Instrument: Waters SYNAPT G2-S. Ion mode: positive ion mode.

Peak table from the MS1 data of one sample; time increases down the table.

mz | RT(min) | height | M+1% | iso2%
139.958 | 0.96 | 1.4e2 | - | -
269.914 | 0.96 | 1.1e2 | - | -
55.927 | 0.96 | 6.3e1 | - | -
250.953 | 0.98 | 1.7e2 | - | -
192.935 | 0.98 | 1.5e2 | - | -
118.079 | 0.98 | 1.3e2 | - | -
247.890 | 0.99 | 1.5e2 | - | -
218.864 | 0.99 | 1.3e2 | - | -
222.125 | 1.01 | 1.8e2 | - | -
181.104 | 1.01 | 1.8e2 | - | -
92.993 | 1.01 | 7.1e1 | - | -
134.936 | 1.03 | 3.4e2 | - | -
98.964 | 1.03 | 2.5e2 | - | -
193.925 | 1.03 | 2.2e2 | - | -
258.886 | 1.03 | 2.1e2 | - | -
92.959 | 1.03 | 2.0e2 | - | -
126.980 | 1.03 | 1.9e2 | - | -
233.911 | 1.03 | 1.0e2 | - | -
230.887 | 1.05 | 3.9e2 | - | -
110.002 | 1.05 | 3.5e2 | - | -
125.979 | 1.05 | 2.9e2 | - | -
149.946 | 1.05 | 2.5e2 | - | -
136.925 | 1.05 | 2.3e2 | - | -
198.936 | 1.05 | 2.3e2 | - | -
105.956 | 1.05 | 2.3e2 | - | -
246.858 | 1.05 | 2.3e2 | - | -
109.963 | 1.05 | 2.3e2 | - | -
161.007 | 1.05 | 2.0e2 | - | -
140.956 | 1.05 | 1.9e2 | - | -
177.943 | 1.05 | 1.9e2 | - | -
204.111 | 1.05 | 1.7e2 | - | -
187.122 | 1.05 | 1.5e2 | - | -
96.965 | 1.05 | 1.3e2 | - | -
219.053 | 1.05 | 1.2e2 | - | -
176.979 | 1.10 | 1.4e2 | - | -
194.949 | 1.10 | 1.3e2 | - | -
133.096 | 1.10 | 1.0e2 | - | -
384.266 | 1.10 | 8.9e1 | - | -
131.075 | 1.10 | 6.5e1 | - | -
217.856 | 1.11 | 1.3e2 | - | -
347.819 | 1.11 | 1.1e2 | - | -
189.940 | 1.11 | 9.4e1 | - | -
141.928 | 1.13 | 1.6e2 | - | -
284.294 | 1.13 | 1.5e2 | - | -
241.883 | 1.13 | 1.4e2 | - | -
138.962 | 1.13 | 1.3e2 | - | -
229.138 | 1.15 | 2.1e2 | - | -
288.921 | 1.16 | 4.2e2 | - | -
125.980 | 1.16 | 2.7e2 | - | -
220.930 | 1.16 | 2.3e2 | - | -
158.958 | 1.16 | 2.2e2 | - | -
135.984 | 1.16 | 1.4e2 | - | -
307.864 | 1.16 | 1.8e2 | - | -
241.880 | 1.17 | 3.1e2 | - | -
112.949 | 1.17 | 2.1e2 | - | -
391.264 | 1.17 | 2.0e2 | - | -
173.074 | 1.17 | 1.6e2 | - | -
135.074 | 1.17 | 1.5e2 | - | -
163.107 | 1.17 | 1.4e2 | - | -
413.272 | 1.18 | 3.1e2 | - | -
193.923 | 1.19 | 2.0e2 | - | -
223.903 | 1.19 | 1.8e2 | - | -
429.248 | 1.19 | 1.8e2 | - | -
261.905 | 1.19 | 5.5e1 | - | -
171.144 | 1.21 | 3.9e2 | - | -
93.967 | 1.21 | 1.6e2 | - | -
201.881 | 1.21 | 1.5e2 | - | -
193.915 | 1.21 | 1.3e2 | - | -
86.946 | 1.21 | 1.3e2 | - | -
70.934 | 1.21 | 1.1e2 | - | -
138.959 | 1.23 | 1.4e2 | - | -
199.146 | 1.23 | 1.2e2 | - | -
102.948 | 1.23 | 9.0e1 | - | -
309.941 | 1.23 | 8.9e1 | - | -
192.944 | 1.25 | 4.0e2 | - | -
138.965 | 1.25 | 3.2e2 | - | -
328.878 | 1.25 | 1.5e2 | - | -
168.948 | 1.25 | 1.4e2 | - | -
208.940 | 1.25 | 1.2e2 | - | -
143.953 | 1.25 | 1.1e2 | - | -
116.925 | 1.25 | 9.9e1 | - | -
156.036 | 1.25 | 3.0e2 | - | -
151.917 | 1.25 | 2.8e2 | - | -
218.925 | 1.25 | 1.8e2 | - | -
178.905 | 1.25 | 1.7e2 | - | -
140.061 | 1.25 | 1.5e2 | - | -
222.956 | 1.25 | 1.5e2 | - | -
280.867 | 1.25 | 1.0e2 | - | -
139.957 | 1.29 | 2.1e2 | - | -
131.922 | 1.31 | 4.0e2 | - | -
166.953 | 1.31 | 2.3e2 | - | -
133.921 | 1.31 | 2.2e2 | - | -
163.033 | 1.31 | 1.9e2 | - | -
214.136 | 1.31 | 1.8e2 | - | -
172.128 | 1.31 | 1.2e2 | - | -
247.888 | 1.31 | 1.1e2 | - | -
219.893 | 1.31 | 9.2e1 | - | -
156.069 | 1.31 | 8.5e1 | - | -
131.924 | 1.33 | 3.7e2 | - | -
183.107 | 1.33 | 3.3e2 | - | -
241.881 | 1.33 | 2.8e2 | - | -
365.107 | 1.33 | 2.5e2 | - | -
219.055 | 1.33 | 2.2e2 | - | -
157.998 | 1.33 | 1.6e2 | - | -
142.960 | 1.33 | 1.6e2 | - | -
199.176 | 1.33 | 1.5e2 | - | -
312.328 | 1.34 | 1.5e2 | - | -
270.888 | 1.34 | 1.4e2 | - | -
179.059 | 1.34 | 1.3e2 | - | -
89.933 | 1.34 | 1.2e2 | - | -
92.959 | 1.34 | 9.6e1 | - | -
188.984 | 1.34 | 9.4e1 | - | -
173.925 | 1.36 | 1.1e2 | - | -
118.079 | 1.38 | 1.5e2 | - | -
218.864 | 1.38 | 1.5e2 | - | -
187.120 | 1.38 | 1.2e2 | - | -
122.053 | 1.38 | 1.1e2 | - | -
88.975 | 1.38 | 8.0e1 | - | -
124.951 | 1.40 | 1.9e2 | - | -
181.927 | 1.41 | 2.4e2 | - | -
115.958 | 1.41 | 1.4e2 | - | -
135.074 | 1.41 | 1.3e2 | - | -
179.911 | 1.41 | 1.1e2 | - | -
144.975 | 1.41 | 1.1e2 | - | -
140.995 | 1.43 | 1.7e2 | - | -
187.125 | 1.43 | 8.7e1 | - | -
126.965 | 1.44 | 3.0e2 | - | -
191.912 | 1.44 | 1.8e2 | - | -
176.979 | 1.46 | 2.7e2 | - | -
171.143 | 1.46 | 1.9e2 | - | -
130.001 | 1.46 | 1.7e2 | - | -
189.933 | 1.46 | 1.5e2 | - | -
160.958 | 1.46 | 1.4e2 | - | -
126.981 | 1.46 | 1.4e2 | - | -
218.928 | 1.46 | 1.4e2 | - | -
161.006 | 1.50 | 1.8e2 | - | -
120.005 | 1.50 | 1.4e2 | - | -
172.130 | 1.50 | 1.3e2 | - | -
92.993 | 1.50 | 1.2e2 | - | -
258.884 | 1.52 | 2.5e2 | - | -
114.976 | 1.52 | 1.1e2 | - | -
174.143 | 1.53 | 2.4e2 | - | -
250.952 | 1.53 | 2.0e2 | - | -
135.986 | 1.53 | 1.6e2 | - | -
138.979 | 1.53 | 1.2e2 | - | -
260.934 | 1.53 | 1.1e2 | - | -
218.864 | 1.53 | 9.9e1 | - | -
200.142 | 1.55 | 3.3e2 | - | -
112.949 | 1.55 | 2.1e2 | - | -
161.089 | 1.55 | 1.7e2 | - | -
293.110 | 1.55 | 1.7e2 | - | -
219.934 | 1.55 | 1.6e2 | - | -
229.139 | 1.55 | 1.5e2 | - | -
168.949 | 1.55 | 1.4e2 | - | -
383.262 | 1.55 | 1.2e2 | - | -
183.087 | 1.55 | 1.1e2 | - | -
384.268 | 1.55 | 7.0e1 | - | -
173.071 | 1.55 | 2.8e2 | - | -
162.933 | 1.55 | 1.4e2 | - | -
262.857 | 1.55 | 9.0e1 | - | -
173.924 | 1.55 | 7.1e1 | - | -
183.109 | 1.57 | 4.1e2 | - | -
78.978 | 1.57 | 2.2e2 | - | -
103.949 | 1.57 | 1.7e2 | - | -
102.121 | 1.58 | 3.1e2 | - | -
116.022 | 1.58 | 1.4e2 | - | -
138.957 | 1.58 | 1.2e2 | - | -
182.130 | 1.58 | 8.6e1 | - | -
140.953 | 1.58 | 7.3e1 | - | -
127.973 | 1.60 | 3.6e2 | - | -
197.124 | 1.60 | 2.5e2 | - | -
181.105 | 1.60 | 1.8e2 | - | -
136.925 | 1.61 | 1.8e2 | - | -
98.966 | 1.61 | 1.4e2 | - | -
130.960 | 1.61 | 1.2e2 | - | -
259.893 | 1.61 | 6.6e1 | - | -
111.961 | 1.62 | 2.6e2 | - | -
279.864 | 1.62 | 1.7e2 | - | -
93.967 | 1.62 | 9.9e1 | - | -
92.994 | 1.62 | 9.6e1 | - | -
230.887 | 1.64 | 3.9e2 | - | -
138.984 | 1.64 | 2.1e2 | - | -
142.954 | 1.64 | 1.9e2 | - | -
281.097 | 1.64 | 1.6e2 | - | -
208.940 | 1.64 | 1.1e2 | - | -
312.328 | 1.64 | 1.0e2 | - | -
104.001 | 1.66 | 3.8e2 | - | -
246.857 | 1.66 | 2.5e2 | - | -
182.957 | 1.67 | 2.7e2 | - | -
118.080 | 1.67 | 2.6e2 | - | -
170.091 | 1.67 | 1.6e2 | - | -
152.974 | 1.67 | 1.6e2 | - | -
143.954 | 1.67 | 1.6e2 | - | -
189.939 | 1.67 | 1.3e2 | - | -
109.962 | 1.67 | 1.2e2 | - | -
190.932 | 1.71 | 2.0e2 | - | -
213.885 | 1.71 | 1.6e2 | - | -
137.958 | 1.72 | 4.3e2 | - | -
177.121 | 1.72 | 1.8e2 | - | -
124.950 | 1.72 | 1.5e2 | - | -
158.968 | 1.72 | 1.5e2 | - | -
141.930 | 1.72 | 1.5e2 | - | -
131.075 | 1.72 | 1.4e2 | - | -
206.148 | 1.72 | 8.2e1 | - | -
223.903 | 1.73 | 2.4e2 | - | -
125.979 | 1.73 | 2.3e2 | - | -
161.091 | 1.73 | 2.1e2 | - | -
122.052 | 1.73 | 1.6e2 | - | -
191.913 | 1.73 | 1.3e2 | - | -
214.135 | 1.73 | 1.1e2 | - | -
195.995 | 1.73 | 1.0e2 | - | -
70.934 | 1.73 | 7.1e1 | - | -
92.958 | 1.75 | 1.3e2 | - | -
279.863 | 1.75 | 1.2e2 | - | -
130.001 | 1.76 | 1.7e2 | - | -
284.235 | 1.76 | 1.5e2 | - | -
201.881 | 1.76 | 9.2e1 | - | -
102.006 | 1.76 | 3.0e2 | - | -
145.029 | 1.76 | 1.4e2 | - | -
112.948 | 1.76 | 7.8e1 | - | -
391.267 | 1.78 | 1.1e2 | - | -
172.126 | 1.79 | 1.9e2 | - | -
161.007 | 1.81 | 2.9e2 | - | -
193.925 | 1.81 | 1.6e2 | - | -
202.891 | 1.81 | 1.4e2 | - | -
120.005 | 1.82 | 1.9e2 | - | -
281.102 | 1.82 | 1.0e2 | - | -
134.937 | 1.83 | 2.3e2 | - | -
138.966 | 1.83 | 2.0e2 | - | -
140.954 | 1.83 | 1.8e2 | - | -
138.958 | 1.83 | 1.6e2 | - | -
139.984 | 1.85 | 4.2e2 | - | -
200.142 | 1.85 | 3.2e2 | - | -
139.957 | 1.85 | 2.4e2 | - | -
114.999 | 1.85 | 1.6e2 | - | -
135.073 | 1.85 | 1.2e2 | - | -
141.929 | 1.85 | 1.2e2 | - | -
99.960 | 1.87 | 2.4e2 | - | -
181.981 | 1.87 | 1.3e2 | - | -
109.962 | 1.87 | 1.2e2 | - | -
182.130 | 1.87 | 1.1e2 | - | -
171.144 | 1.88 | 3.4e2 | - | -
207.980 | 1.88 | 1.4e2 | - | -
156.958 | 1.88 | 1.4e2 | - | -
150.908 | 1.88 | 1.3e2 | - | -
184.988 | 1.92 | 3.2e2 | - | -
219.935 | 1.92 | 1.7e2 | - | -
275.884 | 1.92 | 1.3e2 | - | -
157.998 | 1.92 | 1.3e2 | - | -
96.964 | 1.92 | 9.3e1 | - | -
114.978 | 1.92 | 8.5e1 | - | -
161.007 | 1.94 | 2.6e2 | - | -
258.885 | 1.94 | 2.5e2 | - | -
92.992 | 1.94 | 1.2e2 | - | -
284.294 | 1.94 | 1.6e2 | - | -
284.240 | 1.94 | 9.6e1 | - | -
96.930 | 1.94 | 6.8e1 | - | -
136.916 | 1.96 | 1.8e2 | - | -
130.959 | 1.96 | 1.3e2 | - | -
92.960 | 1.96 | 1.2e2 | - | -
413.274 | 1.96 | 3.2e2 | - | -
172.129 | 1.96 | 1.4e2 | - | -
143.955 | 1.96 | 1.2e2 | - | -
192.942 | 1.97 | 2.8e2 | - | -
429.248 | 1.97 | 2.6e2 | - | -
182.186 | 1.97 | 1.2e2 | - | -
218.923 | 1.97 | 1.2e2 | - | -
170.973 | 1.97 | 3.5e2 | - | -
136.069 | 1.97 | 3.2e2 | - | -
144.974 | 1.97 | 1.7e2 | - | -
262.861 | 1.97 | 1.4e2 | - | -
135.074 | 1.97 | 1.1e2 | - | -
145.949 | 1.97 | 1.0e2 | - | -
100.950 | 1.98 | 3.2e2 | - | -
177.942 | 1.98 | 1.7e2 | - | -
193.159 | 1.98 | 1.1e2 | - | -
158.968 | 1.98 | 9.8e1 | - | -
173.074 | 1.99 | 2.7e2 | - | -
147.037 | 1.99 | 1.7e2 | - | -
123.038 | 1.99 | 1.6e2 | - | -
78.977 | 1.99 | 1.2e2 | - | -
150.910 | 2.00 | 8.0e1 | - | -
301.077 | 2.02 | 3.0e2 | - | -
149.017 | 2.02 | 2.8e2 | - | -
105.027 | 2.02 | 1.0e2 | - | -
133.921 | 2.03 | 9.5e1 | - | -
176.980 | 2.04 | 2.1e2 | - | -
184.880 | 2.04 | 1.9e2 | - | -
182.980 | 2.04 | 1.1e2 | - | -
192.935 | 2.07 | 2.8e2 | - | -
384.267 | 2.07 | 7.2e1 | - | -
137.958 | 2.07 | 3.3e2 | - | -
173.072 | 2.07 | 2.4e2 | - | -
142.958 | 2.07 | 2.3e2 | - | -
140.995 | 2.07 | 1.8e2 | - | -
199.175 | 2.07 | 1.4e2 | - | -
212.971 | 2.07 | 1.2e2 | - | -
177.121 | 2.07 | 1.2e2 | - | -
218.862 | 2.07 | 9.9e1 | - | -
193.925 | 2.09 | 3.2e2 | - | -
199.145 | 2.09 | 1.7e2 | - | -
391.268 | 2.09 | 1.2e2 | - | -
270.917 | 2.09 | 9.5e1 | - | -
70.935 | 2.09 | 8.8e1 | - | -
111.084 | 2.09 | 8.6e1 | - | -
192.155 | 2.13 | 3.9e2 | - | -
241.878 | 2.13 | 1.9e2 | - | -
174.144 | 2.13 | 1.7e2 | - | -
168.948 | 2.13 | 1.4e2 | - | -
152.973 | 2.13 | 1.3e2 | - | -
197.121 | 2.13 | 1.0e2 | - | -
124.951 | 2.13 | 9.2e1 | - | -
90.896 | 2.13 | 8.8e1 | - | -
156.036 | 2.14 | 4.1e2 | - | -
214.137 | 2.14 | 2.5e2 | - | -
170.091 | 2.14 | 1.8e2 | - | -
131.075 | 2.14 | 1.3e2 | - | -
156.955 | 2.14 | 1.2e2 | - | -
175.107 | 2.14 | 8.5e1 | - | -
219.932 | 2.15 | 2.4e2 | - | -
86.011 | 2.15 | 1.6e2 | - | -
130.000 | 2.15 | 1.3e2 | - | -
103.948 | 2.15 | 1.1e2 | - | -
110.001 | 2.15 | 9.9e1 | - | -
115.955 | 2.15 | 9.5e1 | - | -
124.949 | 2.15 | 9.0e1 | - | -
138.965 | 2.16 | 2.2e2 | - | -
116.969 | 2.16 | 1.7e2 | - | -
177.944 | 2.16 | 1.4e2 | - | -
230.864 | 2.16 | 1.1e2 | - | -
223.903 | 2.16 | 1.0e2 | - | -
94.958 | 2.17 | 2.6e2 | - | -
140.958 | 2.17 | 2.5e2 | - | -
127.973 | 2.18 | 3.2e2 | - | -
178.904 | 2.18 | 1.3e2 | - | -
168.949 | 2.18 | 1.1e2 | - | -
429.245 | 2.19 | 1.9e2 | - | -
86.946 | 2.19 | 1.4e2 | - | -
279.863 | 2.19 | 1.3e2 | - | -
240.885 | 2.19 | 1.1e2 | - | -
189.068 | 2.19 | 6.8e1 | - | -
114.963 | 2.20 | 2.6e2 | - | -
187.122 | 2.20 | 1.3e2 | - | -
143.953 | 2.20 | 7.9e1 | - | -
139.957 | 2.22 | 1.9e2 | - | -
317.051 | 2.22 | 1.3e2 | - | -
229.137 | 2.22 | 1.2e2 | - | -
219.895 | 2.22 | 8.2e1 | - | -
95.966 | 2.22 | 2.9e2 | - | -
100.950 | 2.22 | 2.7e2 | - | -
98.963 | 2.22 | 2.6e2 | - | -
154.984 | 2.22 | 8.5e1 | - | -
241.880 | 2.23 | 2.2e2 | - | -
184.878 | 2.23 | 9.3e1 | - | -
140.960 | 2.24 | 3.1e2 | - | -
112.963 | 2.24 | 1.1e2 | - | -
96.965 | 2.24 | 1.0e2 | - | -
301.077 | 2.26 | 3.9e2 | - | -
110.001 | 2.26 | 1.9e2 | - | -
173.074 | 2.26 | 1.6e2 | - | -
105.026 | 2.26 | 1.3e2 | - | -
189.935 | 2.26 | 7.5e1 | - | -
207.981 | 2.27 | 1.2e2 | - | -
171.145 | 2.28 | 3.5e2 | - | -
111.962 | 2.28 | 3.1e2 | - | -
301.074 | 2.28 | 2.7e2 | - | -
246.859 | 2.28 | 2.1e2 | - | -
181.103 | 2.28 | 2.0e2 | - | -
284.237 | 2.28 | 1.5e2 | - | -
135.981 | 2.28 | 1.1e2 | - | -
214.912 | 2.30 | 3.4e2 | - | -
102.005 | 2.30 | 2.5e2 | - | -
230.883 | 2.30 | 1.3e2 | - | -
109.962 | 2.30 | 1.1e2 | - | -
194.113 | 2.34 | 3.3e2 | - | -
182.957 | 2.34 | 3.1e2 | - | -
214.915 | 2.34 | 2.3e2 | - | -
143.953 | 2.34 | 1.2e2 | - | -
191.932 | 2.34 | 2.0e2 | - | -
93.966 | 2.34 | 1.1e2 | - | -
172.127 | 2.37 | 2.1e2 | - | -
98.966 | 2.37 | 1.9e2 | - | -
94.958 | 2.37 | 1.8e2 | - | -
191.912 | 2.37 | 1.0e2 | - | -
270.886 | 2.37 | 1.0e2 | - | -
183.108 | 2.38 | 3.4e2 | - | -
142.959 | 2.38 | 1.8e2 | - | -
312.328 | 2.38 | 1.4e2 | - | -
219.933 | 2.38 | 1.4e2 | - | -
179.058 | 2.38 | 1.2e2 | - | -
155.112 | 2.38 | 1.0e2 | - | -
134.021 | 2.38 | 1.0e2 | - | -
167.913 | 2.38 | 8.9e1 | - | -
125.979 | 2.38 | 3.1e2 | - | -
223.903 | 2.38 | 1.5e2 | - | -
101.956 | 2.38 | 1.1e2 | - | -
133.920 | 2.38 | 8.0e1 | - | -
174.144 | 2.39 | 1.7e2 | - | -
250.116 | 2.39 | 9.5e1 | - | -
194.938 | 2.39 | 7.7e1 | - | -
